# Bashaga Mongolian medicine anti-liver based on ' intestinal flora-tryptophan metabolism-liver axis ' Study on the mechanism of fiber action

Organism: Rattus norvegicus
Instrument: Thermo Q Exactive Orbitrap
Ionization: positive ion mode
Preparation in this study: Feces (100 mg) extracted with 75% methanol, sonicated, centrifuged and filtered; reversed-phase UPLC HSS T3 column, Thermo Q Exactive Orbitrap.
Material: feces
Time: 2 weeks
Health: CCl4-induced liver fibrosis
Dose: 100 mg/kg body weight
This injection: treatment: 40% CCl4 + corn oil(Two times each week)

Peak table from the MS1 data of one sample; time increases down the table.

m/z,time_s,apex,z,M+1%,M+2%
363.2164,296,4.4e5,-,-,-
258.2427,296,3.9e5,-,-,-
344.2667,296,3.5e5,-,-,-
265.1507,296,3.5e5,-,-,-
409.3098,298,1.1e6,1,35,-
456.3190,298,8.6e5,-,-,-
271.1151,298,4.8e5,-,-,-
435.3469,298,4.3e5,-,-,-
357.2693,298,3.8e5,-,-,-
417.2997,298,3.6e5,-,-,-
460.3278,298,3.4e5,-,-,-
102.5360,298,3.2e5,-,-,-
223.9884,298,3.1e5,-,-,-
111.9847,298,2.7e5,-,-,-
278.1960,298,2.6e5,-,-,-
357.2420,298,2.4e5,-,-,-
415.2467,298,2.3e5,-,-,-
311.2032,298,2.1e5,-,-,-
271.1694,298,2.1e5,-,-,-
146.9804,298,2.1e5,-,-,-
426.3213,300,8.6e5,-,-,-
383.3268,300,7.4e5,-,-,-
314.3052,300,3.8e5,-,-,-
367.2994,300,3.7e5,-,-,-
123.0406,300,3.7e5,-,-,-
357.1698,300,3.5e5,-,-,-
191.0703,300,2.6e5,-,-,-
630.3317,300,2.6e5,-,-,-
153.9933,300,2.5e5,-,-,-
281.1745,300,2.5e5,-,-,-
458.2990,300,2.3e5,-,-,-
199.9879,300,2.3e5,-,-,-
718.4207,300,2.2e5,-,-,-
463.3421,300,2.1e5,-,-,-
285.1848,300,1.9e5,-,-,-
413.2684,302,1.6e6,-,-,-
431.2786,302,1.5e6,1,31,-
288.2896,302,8.4e5,-,-,-
395.2579,302,8.2e5,-,-,-
544.3689,302,6.3e5,-,-,-
144.9822,302,4.4e5,-,-,-
496.3629,302,3.6e5,-,-,-
535.3612,302,2.7e5,-,-,-
331.1900,302,2.2e5,-,-,-
166.9907,302,2.0e5,-,-,-
389.1957,305,2.0e6,-,-,-
345.2423,305,1.9e6,-,-,-
378.3114,305,1.6e6,-,-,-
333.2422,305,1.1e6,-,-,-
269.2110,305,1.1e6,-,-,-
251.2005,305,1.0e6,-,-,-
456.2804,305,8.6e5,-,-,-
327.2317,305,8.0e5,-,-,-
399.2893,305,5.3e5,-,-,-
163.0390,305,5.1e5,-,-,-
433.2951,305,4.3e5,-,-,-
435.2870,305,2.5e5,-,-,-
500.3217,305,2.4e5,-,-,-
418.3395,305,2.1e5,-,-,-
118.1229,305,2.0e5,-,-,-
444.2257,307,2.3e6,-,-,-
293.1858,307,2.2e6,-,-,-
422.2437,307,2.1e6,-,-,-
111.0395,307,1.5e6,-,-,-
409.2347,307,8.3e5,-,-,-
305.1858,307,8.1e5,-,-,-
339.2317,307,6.9e5,-,-,-
480.3530,307,6.6e5,-,-,-
427.2455,307,5.7e5,-,-,-
130.0653,307,5.4e5,-,-,-
251.1641,307,2.8e5,-,-,-
235.1329,307,2.7e5,-,-,-
439.2544,307,2.6e5,-,-,-
200.2295,307,2.3e5,-,-,-
165.0911,309,8.4e5,-,-,-
110.5221,309,6.5e5,-,-,-
256.2634,309,5.5e5,-,-,-
354.1907,309,4.5e5,-,-,-
402.2716,309,2.5e5,-,-,-
403.2992,309,2.4e5,-,-,-
482.3301,311,2.7e6,-,-,-
501.3206,311,2.3e6,1,30,-
261.1485,311,9.5e5,-,-,-
460.3509,311,9.0e5,-,-,-
520.2265,311,8.2e5,-,-,-
483.3120,311,8.0e5,-,-,-
316.2846,311,7.9e5,-,-,-
155.9936,311,3.9e5,-,-,-
477.3583,311,3.7e5,-,-,-
330.3001,311,3.1e5,-,-,-
367.2630,311,3.0e5,-,-,-
410.3264,311,2.8e5,-,-,-
369.2269,311,2.4e5,-,-,-
280.2351,311,2.2e5,-,-,-
365.2841,311,2.1e5,-,-,-
457.3666,313,2.0e6,1,31,-
480.3147,313,1.6e6,1,30,-
527.3340,313,1.3e6,1,34,-
505.3526,313,1.3e6,-,-,-
405.3117,313,1.1e6,-,-,-
445.2561,313,8.7e5,-,-,-
421.3459,313,7.0e5,1,33,-
475.3777,313,6.4e5,-,-,-
440.3602,313,6.0e5,-,-,-
231.1744,313,5.7e5,-,-,-
382.3314,313,5.6e5,-,-,-
113.0170,313,3.0e5,-,-,-
100.5105,313,2.5e5,-,-,-
614.3740,313,2.5e5,-,-,-
256.2997,315,1.9e6,-,-,-
393.3149,315,1.5e6,1,32,-
286.2739,315,6.5e5,-,-,-
411.2504,315,6.4e5,-,-,-
318.6877,315,5.4e5,2,65,-
417.2259,315,4.3e5,-,-,-
382.2220,315,4.1e5,-,-,-
111.5222,315,4.0e5,-,-,-
179.0703,315,3.7e5,-,-,-
102.0918,315,3.1e5,-,-,-
306.1905,315,2.1e5,-,-,-
336.2381,315,1.9e5,-,-,-
593.3326,318,2.1e6,1,42,-
313.2371,318,9.9e5,-,-,-
588.4314,318,3.1e5,-,-,-
190.0500,318,3.0e5,-,-,-
311.6980,318,3.0e5,-,-,-
471.3110,320,2.5e6,1,29,-
228.1958,320,1.8e6,-,-,-
207.1744,320,1.7e6,-,-,-
453.3011,320,1.7e6,1,30,-
473.3635,320,1.6e6,-,-,-
461.3622,320,1.6e6,-,-,-
280.2633,320,1.4e6,-,-,-
219.1742,320,1.4e6,1,14,-
363.3003,320,1.1e6,-,-,-
649.2681,320,9.7e5,-,-,-
615.3147,320,8.4e5,-,-,-
193.1587,320,8.4e5,-,-,-
395.3310,320,7.0e5,-,-,-
250.1775,320,6.2e5,-,-,-
413.3415,320,5.8e5,-,-,-
259.2054,320,5.2e5,-,-,-
227.1794,320,4.7e5,-,-,-
460.3136,320,4.4e5,-,-,-
259.1692,320,2.9e5,-,-,-
211.1692,320,2.6e5,-,-,-
465.3210,320,2.6e5,-,-,-
107.0858,320,2.5e5,-,-,-
507.3310,320,2.5e5,-,-,-
479.3370,320,2.4e5,-,-,-
375.3043,320,1.9e5,-,-,-
489.3573,322,2.8e6,1,34,-
467.3153,322,2.2e6,1,37,-
539.2978,322,2.2e6,1,36,-
383.2402,322,1.4e6,-,-,-
295.2266,322,1.4e6,1,20,-
513.3553,322,1.4e6,1,47,-
353.2303,322,1.2e6,1,15,-
298.2739,322,8.7e5,-,-,-
910.7230,322,8.7e5,-,-,-
629.4011,322,6.7e5,-,-,-
233.1898,322,5.7e5,-,-,-
482.3476,322,5.3e5,-,-,-
633.3036,322,5.1e5,-,-,-
505.2959,322,5.1e5,-,-,-
389.3196,322,4.9e5,-,-,-
245.1898,322,4.4e5,-,-,-
449.3046,322,4.4e5,-,-,-
688.3733,322,3.4e5,-,-,-
191.1794,322,3.2e5,-,-,-
361.2733,322,2.8e5,-,-,-
305.2108,322,2.6e5,-,-,-
179.1431,322,2.4e5,-,-,-
137.0962,322,2.4e5,-,-,-
277.2160,324,1.6e6,-,-,-
515.3343,324,8.2e5,1,41,-
366.3112,324,7.3e5,-,-,-
448.3893,324,6.6e5,-,-,-
105.0700,324,4.1e5,-,-,-
409.3457,324,2.5e5,-,-,-
239.1641,324,2.5e5,-,-,-
124.0395,324,2.0e5,-,-,-
220.1543,324,2.0e5,-,-,-
403.2842,326,9.0e5,-,-,-
474.3565,326,8.9e5,-,-,-
277.1797,326,5.8e5,-,-,-
112.0183,328,1.7e6,-,-,-
404.3264,328,9.9e5,-,-,-
359.3255,328,9.6e5,-,-,-
385.2735,328,9.5e5,-,-,-
184.9855,328,9.3e5,-,-,-
412.2536,328,8.1e5,-,-,-
139.0179,328,5.6e5,-,-,-
465.2830,328,4.8e5,-,-,-
535.3245,328,4.7e5,-,-,-
412.2917,328,4.4e5,-,-,-
553.3343,328,4.3e5,-,-,-
507.2932,328,3.5e5,-,-,-
545.3078,328,3.0e5,-,-,-
416.3144,330,2.3e6,-,-,-
